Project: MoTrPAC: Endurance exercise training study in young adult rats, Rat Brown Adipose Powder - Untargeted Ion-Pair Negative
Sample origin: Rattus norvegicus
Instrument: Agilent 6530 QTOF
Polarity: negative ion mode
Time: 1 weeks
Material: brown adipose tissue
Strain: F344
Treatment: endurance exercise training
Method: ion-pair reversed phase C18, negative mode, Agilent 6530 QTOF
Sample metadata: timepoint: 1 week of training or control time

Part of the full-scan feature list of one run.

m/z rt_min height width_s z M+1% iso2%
837.001 6.61 2.1e3 6 - - -
600.992 6.61 2.0e3 6 - - -
438.995 6.62 7.0e3 12 - - -
1099.042 6.62 6.9e3 6 1 44 -
936.989 6.62 6.1e3 9 1 30 -
654.977 6.62 5.8e3 8 1 23 -
579.073 6.62 5.6e3 7 - - -
915.006 6.62 5.0e3 8 - - -
829.061 6.62 4.9e3 8 - - -
363.009 6.62 4.8e3 10 - - -
168.991 6.62 3.7e3 6 - - -
194.938 6.62 3.6e3 11 - - -
835.004 6.62 3.6e3 5 - - -
386.905 6.62 3.4e3 6 - - -
950.054 6.62 2.6e3 4 - - -
820.034 6.62 2.6e3 14 - - -
872.032 6.62 2.4e3 7 - - -
953.059 6.62 2.2e3 6 - - -
667.005 6.62 2.2e3 9 - - -
880.017 6.62 2.2e3 7 - - -
543.097 6.64 1.1e4 6 1 21 -
839.015 6.64 6.7e3 8 1 34 -
283.068 6.64 4.3e3 6 - - -
899.032 6.64 4.1e3 10 - - -
1040.983 6.64 4.1e3 9 1 30 -
758.971 6.64 4.0e3 10 - - -
364.968 6.64 3.3e3 9 - - -
412.953 6.64 3.0e3 11 - - -
1018.999 6.64 2.9e3 10 - - -
1043.097 6.64 2.7e3 5 - - -
1121.026 6.64 2.6e3 9 - - -
663.083 6.64 2.5e3 4 - - -
927.030 6.64 2.5e3 6 - - -
739.007 6.64 2.3e3 7 - - -
923.113 6.64 2.2e3 5 - - -
943.004 6.66 8.5e3 9 1 26 23
767.106 6.66 5.6e3 5 - - -
501.060 6.66 5.6e3 5 - - -
761.088 6.66 5.1e3 6 - - -
845.030 6.66 4.7e3 8 - - -
